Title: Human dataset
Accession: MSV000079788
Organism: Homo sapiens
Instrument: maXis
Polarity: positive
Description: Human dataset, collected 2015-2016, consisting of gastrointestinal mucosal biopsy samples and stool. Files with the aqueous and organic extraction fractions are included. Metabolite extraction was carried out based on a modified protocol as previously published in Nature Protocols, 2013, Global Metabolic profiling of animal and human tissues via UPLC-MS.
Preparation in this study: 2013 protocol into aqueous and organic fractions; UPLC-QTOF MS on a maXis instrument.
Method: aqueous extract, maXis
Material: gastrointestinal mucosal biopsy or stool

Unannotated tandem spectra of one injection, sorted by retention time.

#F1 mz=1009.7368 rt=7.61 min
110.0714 ; intensité 37
114.0528 ; intensité 35
120.0807 ; intensité 100
129.1020 ; intensité 33
133.0619 ; intensité 45
136.0757 ; intensité 98
171.1141 ; intensité 48
183.1481 ; intensité 75
185.1292 ; intensité 46
201.0713 ; intensité 36
201.1197 ; intensité 35
204.1346 ; intensité 58
211.1419 ; intensité 44
240.1344 ; intensité 33
244.0954 ; intensité 39
258.1066 ; intensité 40
284.1959 ; intensité 67
314.1199 ; intensité 51
315.1277 ; intensité 91
317.2142 ; intensité 45
326.1698 ; intensité 98
343.1376 ; intensité 32
388.2530 ; intensité 30
426.2693 ; intensité 40
427.1992 ; intensité 33
428.2127 ; intensité 42
429.1787 ; intensité 31
454.2275 ; intensité 46
478.1912 ; intensité 47
517.2924 ; intensité 34
539.3557 ; intensité 30
631.3327 ; intensité 59
794.4039 ; intensité 91
795.4020 ; intensité 56
796.4149 ; intensité 31
907.4831 ; intensité 83

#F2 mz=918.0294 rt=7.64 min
110.0716 ; intensité 20
120.0802 ; intensité 79
129.1010 ; intensité 48
136.0753 ; intensité 100
156.0485 ; intensité 16
157.1314 ; intensité 25
183.1487 ; intensité 27
185.1294 ; intensité 18
199.1831 ; intensité 15
204.1329 ; intensité 37
211.1430 ; intensité 17
215.1383 ; intensité 20
229.1138 ; intensité 15
240.1326 ; intensité 20
242.1492 ; intensité 29
242.1858 ; intensité 15
244.0934 ; intensité 37
278.1124 ; intensité 17
284.1986 ; intensité 27
286.1241 ; intensité 25
313.1828 ; intensité 20
314.1190 ; intensité 28
315.1295 ; intensité 38
326.1704 ; intensité 33
346.1697 ; intensité 17
388.2563 ; intensité 17
428.2109 ; intensité 17
429.1855 ; intensité 24
454.2292 ; intensité 23
478.1924 ; intensité 16
517.2938 ; intensité 16
525.2678 ; intensité 31
704.3564 ; intensité 15
794.4019 ; intensité 46
795.3984 ; intensité 24
907.4916 ; intensité 30

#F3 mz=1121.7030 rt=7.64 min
120.0805 ; intensité 45
129.1005 ; intensité 34
133.0608 ; intensité 20
136.0745 ; intensité 48
157.1319 ; intensité 23
183.1496 ; intensité 35
204.1326 ; intensité 100
211.1448 ; intensité 20
217.0618 ; intensité 20
221.1325 ; intensité 27
242.1855 ; intensité 20
244.0920 ; intensité 34
313.1811 ; intensité 22
314.1166 ; intensité 37
315.1290 ; intensité 42
317.2217 ; intensité 40
318.1869 ; intensité 20
326.1689 ; intensité 65
407.1538 ; intensité 22
428.2131 ; intensité 22
429.1749 ; intensité 30
454.2325 ; intensité 33
478.1977 ; intensité 24
517.2953 ; intensité 21
525.2626 ; intensité 21
628.2704 ; intensité 23
631.3417 ; intensité 35
741.3224 ; intensité 23
794.3970 ; intensité 60
795.4017 ; intensité 29
907.4772 ; intensité 50
908.4960 ; intensité 20
1020.5716 ; intensité 52
1021.5682 ; intensité 25
1091.6068 ; intensité 32
1092.6066 ; intensité 25

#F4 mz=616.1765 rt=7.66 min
139.0539 ; intensité 2
349.9958 ; intensité 3
367.8983 ; intensité 2
385.7614 ; intensité 2
399.8464 ; intensité 2
411.9972 ; intensité 2
416.8331 ; intensité 2
419.9963 ; intensité 3
427.8968 ; intensité 2
432.2469 ; intensité 3
443.1558 ; intensité 2
448.8256 ; intensité 2
451.2575 ; intensité 3
467.7380 ; intensité 2
478.1983 ; intensité 2
478.4986 ; intensité 3
487.7681 ; intensité 3
497.1386 ; intensité 3
498.1536 ; intensité 4
499.1520 ; intensité 4
499.1989 ; intensité 2
513.4911 ; intensité 2
514.3799 ; intensité 2
541.1429 ; intensité 3
555.1619 ; intensité 4
556.1530 ; intensité 3
556.3281 ; intensité 2
557.1631 ; intensité 49
557.8770 ; intensité 2
558.1619 ; intensité 18
559.1749 ; intensité 3
572.1472 ; intensité 2
580.8173 ; intensité 2
598.1689 ; intensité 2
614.1806 ; intensité 7
616.1760 ; intensité 100

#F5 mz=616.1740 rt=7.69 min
286.0473 ; intensité 2
286.8894 ; intensité 2
319.2061 ; intensité 2
331.8342 ; intensité 2
342.3870 ; intensité 2
357.3661 ; intensité 2
362.8385 ; intensité 2
367.9019 ; intensité 2
378.8269 ; intensité 2
386.8525 ; intensité 2
397.3350 ; intensité 2
408.3677 ; intensité 2
435.8831 ; intensité 2
436.4567 ; intensité 2
440.8542 ; intensité 2
442.5105 ; intensité 2
468.7704 ; intensité 2
476.1330 ; intensité 2
493.0787 ; intensité 2
498.1407 ; intensité 6
499.1464 ; intensité 3
510.9729 ; intensité 2
517.0688 ; intensité 2
534.3353 ; intensité 2
551.4786 ; intensité 2
555.1631 ; intensité 3
557.1642 ; intensité 37
557.3899 ; intensité 2
558.1636 ; intensité 18
558.2424 ; intensité 2
559.1722 ; intensité 2
560.3096 ; intensité 2
572.1483 ; intensité 2
575.2235 ; intensité 2
614.1809 ; intensité 12
616.1749 ; intensité 100

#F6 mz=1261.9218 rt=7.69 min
120.0806 ; intensité 32
129.1012 ; intensité 42
136.0747 ; intensité 40
183.1484 ; intensité 24
187.1075 ; intensité 24
201.1255 ; intensité 17
204.1355 ; intensité 43
211.1434 ; intensité 20
217.0635 ; intensité 32
284.1993 ; intensité 23
286.1237 ; intensité 35
314.1161 ; intensité 32
315.1313 ; intensité 40
317.2198 ; intensité 27
326.1693 ; intensité 82
327.1748 ; intensité 19
343.1972 ; intensité 19
428.2154 ; intensité 23
429.1815 ; intensité 23
454.2259 ; intensité 36
478.1945 ; intensité 22
525.2621 ; intensité 29
629.2750 ; intensité 17
631.3391 ; intensité 34
638.3407 ; intensité 23
670.2934 ; intensité 25
741.3276 ; intensité 45
794.3991 ; intensité 100
907.4830 ; intensité 57
908.4806 ; intensité 30
1020.5670 ; intensité 43
1021.5736 ; intensité 34
1091.5957 ; intensité 37
1092.6060 ; intensité 32
1093.6110 ; intensité 21
1204.6941 ; intensité 22

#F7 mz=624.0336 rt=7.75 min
475.9915 ; intensité 4
477.9908 ; intensité 4
540.0048 ; intensité 13
558.0168 ; intensité 4
622.0287 ; intensité 100
624.0338 ; intensité 3

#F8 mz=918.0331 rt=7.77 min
101.0685 ; intensité 26
114.0520 ; intensité 27
120.0800 ; intensité 81
129.1017 ; intensité 69
136.0757 ; intensité 100
183.1485 ; intensité 39
187.1065 ; intensité 24
200.1048 ; intensité 30
201.0694 ; intensité 24
204.1328 ; intensité 36
221.1261 ; intensité 27
240.1358 ; intensité 28
242.1487 ; intensité 50
244.0917 ; intensité 80
249.1259 ; intensité 24
254.1853 ; intensité 25
284.1969 ; intensité 32
293.1122 ; intensité 25
298.2137 ; intensité 29
314.1143 ; intensité 35
315.1312 ; intensité 41
317.2189 ; intensité 24
326.1675 ; intensité 50
355.2387 ; intensité 30
357.1776 ; intensité 25
428.2191 ; intensité 32
429.1784 ; intensité 27
454.2331 ; intensité 38
510.7920 ; intensité 25
525.2604 ; intensité 23
591.2800 ; intensité 34
631.3337 ; intensité 36
794.4016 ; intensité 61
795.4086 ; intensité 29
907.4716 ; intensité 37
909.4957 ; intensité 27

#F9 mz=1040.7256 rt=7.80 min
120.0798 ; intensité 100
121.0874 ; intensité 35
129.1028 ; intensité 42
130.0925 ; intensité 31
136.0764 ; intensité 43
161.0767 ; intensité 37
189.0703 ; intensité 30
205.0994 ; intensité 29
213.0881 ; intensité 43
215.0852 ; intensité 36
215.1386 ; intensité 33
219.1505 ; intensité 35
242.1464 ; intensité 32
243.1318 ; intensité 54
244.1338 ; intensité 32
247.1467 ; intensité 51
260.1046 ; intensité 40
263.1021 ; intensité 39
317.2228 ; intensité 64
320.1160 ; intensité 46
344.1301 ; intensité 40
344.1788 ; intensité 47
362.1387 ; intensité 62
388.2638 ; intensité 34
397.2073 ; intensité 39
405.1979 ; intensité 38
472.1885 ; intensité 33
744.3766 ; intensité 28
815.4796 ; intensité 31
848.4400 ; intensité 30
849.4565 ; intensité 41
884.4686 ; intensité 56
919.4877 ; intensité 49
919.9968 ; intensité 36
920.9739 ; intensité 30
969.0203 ; intensité 33

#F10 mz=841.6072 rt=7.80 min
101.0706 ; intensité 17
110.0703 ; intensité 39
120.0799 ; intensité 100
129.1022 ; intensité 59
136.0745 ; intensité 68
156.0732 ; intensité 16
157.1321 ; intensité 28
173.0716 ; intensité 17
183.1489 ; intensité 18
199.1814 ; intensité 22
215.1409 ; intensité 17
216.1319 ; intensité 27
217.0628 ; intensité 22
221.1284 ; intensité 22
257.1449 ; intensité 20
266.1693 ; intensité 15
268.1057 ; intensité 17
278.1154 ; intensité 16
286.1401 ; intensité 15
313.1833 ; intensité 18
314.1133 ; intensité 23
315.1319 ; intensité 23
316.1319 ; intensité 19
317.2132 ; intensité 17
326.1688 ; intensité 21
343.1949 ; intensité 16
426.2785 ; intensité 15
454.2317 ; intensité 27
462.2723 ; intensité 16
525.2601 ; intensité 24
628.2798 ; intensité 24
631.3297 ; intensité 25
638.3339 ; intensité 22
785.9543 ; intensité 17
794.3960 ; intensité 21
795.4036 ; intensité 23

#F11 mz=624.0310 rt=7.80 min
393.9690 ; intensité 4
477.9886 ; intensité 4
540.0044 ; intensité 12
558.0162 ; intensité 4
622.0287 ; intensité 100

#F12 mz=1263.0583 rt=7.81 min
120.0798 ; intensité 62
129.1005 ; intensité 43
136.0758 ; intensité 71
173.0710 ; intensité 47
183.1483 ; intensité 46
204.1317 ; intensité 67
211.1396 ; intensité 35
221.1314 ; intensité 35
242.1516 ; intensité 40
244.0908 ; intensité 37
249.1207 ; intensité 36
278.1100 ; intensité 39
284.1925 ; intensité 42
286.1234 ; intensité 32
314.1160 ; intensité 64
315.1278 ; intensité 54
317.2197 ; intensité 38
326.1704 ; intensité 87
327.1681 ; intensité 38
428.2112 ; intensité 30
429.1787 ; intensité 42
454.2289 ; intensité 75
455.2256 ; intensité 50
517.2953 ; intensité 38
525.2665 ; intensité 71
591.2819 ; intensité 30
628.2681 ; intensité 34
631.3419 ; intensité 67
638.3418 ; intensité 36
741.3232 ; intensité 49
742.3286 ; intensité 38
794.3983 ; intensité 100
795.4012 ; intensité 44
907.4937 ; intensité 95
1020.5810 ; intensité 61
1091.6046 ; intensité 96
